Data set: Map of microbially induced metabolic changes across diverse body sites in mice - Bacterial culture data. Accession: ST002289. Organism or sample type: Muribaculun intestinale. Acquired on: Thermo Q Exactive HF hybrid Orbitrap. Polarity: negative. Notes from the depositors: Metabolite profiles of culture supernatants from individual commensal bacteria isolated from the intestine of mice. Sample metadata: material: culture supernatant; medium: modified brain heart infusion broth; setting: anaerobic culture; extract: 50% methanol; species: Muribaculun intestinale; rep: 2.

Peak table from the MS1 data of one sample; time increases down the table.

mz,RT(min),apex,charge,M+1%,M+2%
116.035,10.43,2.6e4,-,-,-
114.934,10.43,1.5e4,-,-,-
101.941,10.44,1.6e4,-,-,-
180.973,10.44,1.4e4,-,-,-
161.849,10.44,1.1e4,-,-,-
117.928,10.45,3.5e4,-,-,-
117.928,10.52,3.2e4,-,-,-
142.050,10.52,1.1e4,-,-,-
163.846,10.54,9.7e3,-,-,-
114.934,10.55,1.6e4,-,-,-
209.833,10.58,2.8e4,-,-,-
207.836,10.59,8.4e4,-,-,-
101.941,10.59,1.3e4,-,-,-
117.919,10.60,3.0e4,-,-,-
116.035,10.62,2.5e4,-,-,-
227.893,10.63,9.4e3,-,-,-
96.969,10.70,1.2e4,-,-,-
117.919,10.72,2.7e4,-,-,-
100.926,10.73,1.6e4,-,-,-
97.931,10.76,9.6e3,-,-,-
116.035,10.79,2.2e4,-,-,-
96.969,10.79,1.1e4,-,-,-
117.919,10.81,2.8e4,-,-,-
117.928,10.82,2.8e4,-,-,-
117.919,10.87,2.7e4,-,-,-
117.928,10.88,2.6e4,-,-,-
199.804,10.88,2.3e4,-,-,-
116.035,10.88,2.2e4,-,-,-
197.807,10.89,4.7e4,-,-,-
195.810,10.89,3.5e4,-,-,-
257.818,10.89,1.3e4,-,-,-
171.910,10.98,1.1e4,-,-,-
116.035,11.02,2.2e4,-,-,-
114.934,11.03,1.2e4,-,-,-
117.919,11.05,2.8e4,-,-,-
257.818,11.06,1.1e4,-,-,-
146.923,11.11,3.1e4,-,-,-
100.926,11.11,2.1e4,1,8,-
101.941,11.11,1.0e4,-,-,-
331.106,11.11,9.8e3,-,-,-
142.928,11.12,3.7e4,-,-,-
116.035,11.13,2.2e4,-,-,-
171.946,11.17,1.3e4,-,-,-
117.919,11.20,2.6e4,-,-,-
331.106,11.20,1.1e4,-,-,-
100.926,11.21,1.6e4,-,-,-
171.946,11.24,1.4e4,-,-,-
116.035,11.25,2.1e4,-,-,-
96.960,11.26,2.4e4,-,-,-
114.934,11.26,1.2e4,-,-,-
180.973,11.26,1.1e4,-,-,-
142.928,11.27,3.9e4,-,-,-
331.106,11.27,1.0e4,-,-,-
118.924,11.29,3.9e4,-,-,-
117.919,11.30,2.9e4,-,-,-
100.926,11.31,1.4e4,-,-,-
116.035,11.32,2.1e4,-,-,-
137.035,11.35,2.1e4,-,-,-
331.107,11.42,1.1e4,1,14,-
116.035,11.44,2.4e4,-,-,-
117.919,11.45,2.9e4,-,-,-
100.926,11.48,1.7e4,-,-,-
117.928,11.55,2.8e4,1,6,-
117.919,11.55,2.6e4,-,-,-
116.035,11.56,2.1e4,-,-,-
100.926,11.58,1.6e4,1,11,-
146.923,11.65,3.4e4,-,-,-
116.035,11.66,2.0e4,-,-,-
146.923,11.75,3.6e4,-,-,-
117.928,11.77,2.8e4,-,-,-
101.941,11.77,9.8e3,-,-,-
117.919,11.78,2.9e4,-,-,-
171.946,11.78,1.1e4,-,-,-
116.035,11.80,2.0e4,-,-,-
101.941,11.85,9.9e3,-,-,-
116.035,11.93,2.1e4,-,-,-
